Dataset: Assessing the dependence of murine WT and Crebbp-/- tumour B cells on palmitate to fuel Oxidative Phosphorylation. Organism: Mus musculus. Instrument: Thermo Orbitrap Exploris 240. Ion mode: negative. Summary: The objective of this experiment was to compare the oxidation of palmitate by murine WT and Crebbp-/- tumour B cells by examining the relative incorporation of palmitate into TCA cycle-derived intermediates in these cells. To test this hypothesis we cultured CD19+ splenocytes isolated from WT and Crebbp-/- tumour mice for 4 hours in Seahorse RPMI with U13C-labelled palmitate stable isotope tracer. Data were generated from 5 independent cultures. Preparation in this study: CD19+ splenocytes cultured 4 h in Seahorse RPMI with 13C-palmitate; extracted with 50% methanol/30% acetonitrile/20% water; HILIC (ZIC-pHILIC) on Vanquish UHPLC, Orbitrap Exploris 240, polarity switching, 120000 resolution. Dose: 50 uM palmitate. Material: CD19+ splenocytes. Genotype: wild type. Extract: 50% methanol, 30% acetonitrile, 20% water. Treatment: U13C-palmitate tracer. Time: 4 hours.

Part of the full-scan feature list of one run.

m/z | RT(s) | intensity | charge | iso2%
784.600 | 82 | 1.1e5 | - | -
219.103 | 82 | 8.4e4 | - | -
297.244 | 83 | 5.5e5 | - | -
223.028 | 83 | 4.8e5 | - | -
867.559 | 83 | 3.9e5 | - | -
417.322 | 83 | 3.4e5 | 1 | -
791.543 | 83 | 3.3e5 | - | -
599.320 | 83 | 3.3e5 | - | -
859.613 | 83 | 2.8e5 | 1 | -
297.280 | 83 | 2.3e5 | - | -
240.059 | 83 | 2.2e5 | - | -
789.527 | 83 | 2.1e5 | - | -
339.327 | 83 | 2.0e5 | - | -
258.241 | 83 | 1.9e5 | - | -
70.816 | 83 | 1.8e5 | - | -
878.592 | 83 | 1.8e5 | - | -
639.153 | 83 | 1.6e5 | - | -
224.028 | 83 | 1.4e5 | - | -
253.145 | 83 | 1.4e5 | - | -
211.134 | 83 | 1.3e5 | - | -
892.570 | 83 | 1.3e5 | - | -
362.267 | 83 | 1.3e5 | - | -
221.155 | 83 | 1.3e5 | - | -
339.254 | 83 | 1.1e5 | - | -
751.627 | 83 | 1.1e5 | - | -
409.272 | 83 | 9.5e4 | - | -
224.057 | 83 | 8.1e4 | - | -
871.590 | 84 | 5.7e5 | - | -
659.547 | 84 | 5.2e5 | 1 | -
389.291 | 84 | 4.9e5 | - | -
171.139 | 84 | 4.9e5 | - | -
688.582 | 84 | 4.9e5 | 1 | -
806.592 | 84 | 3.7e5 | - | -
233.155 | 84 | 3.2e5 | - | -
740.524 | 84 | 2.8e5 | - | -
808.594 | 84 | 2.7e5 | 1 | -
390.286 | 84 | 2.6e5 | - | -
400.307 | 84 | 2.4e5 | - | -
828.576 | 84 | 2.4e5 | - | -
751.548 | 84 | 2.3e5 | - | -
724.520 | 84 | 2.1e5 | - | -
804.576 | 84 | 2.0e5 | - | -
181.054 | 84 | 1.8e5 | - | -
226.930 | 84 | 1.8e5 | - | -
401.308 | 84 | 1.8e5 | - | -
524.299 | 84 | 1.8e5 | - | -
857.606 | 84 | 1.7e5 | - | -
77.285 | 84 | 1.6e5 | - | -
384.312 | 84 | 1.5e5 | - | -
429.195 | 84 | 1.2e5 | - | -
110.025 | 84 | 1.1e5 | - | -
227.129 | 84 | 1.1e5 | - | -
895.590 | 84 | 1.0e5 | - | -
722.599 | 85 | 6.7e5 | - | -
139.007 | 85 | 5.5e5 | - | -
666.536 | 85 | 5.4e5 | - | -
401.291 | 85 | 4.3e5 | - | -
836.625 | 85 | 4.2e5 | 1 | -
312.299 | 85 | 4.0e5 | - | -
372.275 | 85 | 2.9e5 | - | -
816.539 | 85 | 2.8e5 | 1 | -
371.280 | 85 | 2.5e5 | - | -
284.259 | 85 | 2.5e5 | - | -
385.178 | 85 | 2.3e5 | - | -
418.317 | 85 | 2.1e5 | - | -
218.986 | 85 | 1.9e5 | - | -
822.577 | 85 | 1.9e5 | - | -
145.051 | 85 | 1.8e5 | - | -
328.156 | 85 | 1.8e5 | - | -
457.226 | 85 | 1.6e5 | - | -
169.123 | 85 | 1.6e5 | - | -
80.400 | 85 | 1.4e5 | - | -
283.331 | 85 | 1.4e5 | - | -
71.067 | 85 | 1.4e5 | - | -
313.096 | 85 | 1.4e5 | - | -
355.168 | 85 | 1.2e5 | - | -
751.460 | 85 | 1.2e5 | - | -
740.610 | 85 | 1.1e5 | - | -
127.076 | 85 | 1.1e5 | - | -
585.510 | 85 | 1.1e5 | - | -
207.139 | 85 | 1.1e5 | - | -
835.613 | 85 | 1.1e5 | - | -
355.266 | 85 | 9.7e4 | - | -
698.513 | 85 | 9.5e4 | - | -
715.610 | 85 | 5.2e5 | 1 | -
763.560 | 85 | 4.4e5 | - | -
373.296 | 85 | 2.2e5 | - | -
373.260 | 85 | 2.1e5 | - | -
356.281 | 85 | 1.9e5 | - | -
779.492 | 85 | 1.8e5 | - | -
401.327 | 85 | 1.6e5 | - | -
684.547 | 85 | 1.4e5 | - | -
283.235 | 85 | 1.3e5 | - | -
449.174 | 85 | 1.3e5 | - | -
619.289 | 85 | 1.2e5 | - | -
196.984 | 85 | 1.1e5 | - | -
203.087 | 85 | 8.8e4 | - | -
97.030 | 85 | 8.7e4 | - | -
349.276 | 85 | 8.4e4 | - | -
155.108 | 85 | 7.5e4 | - | -
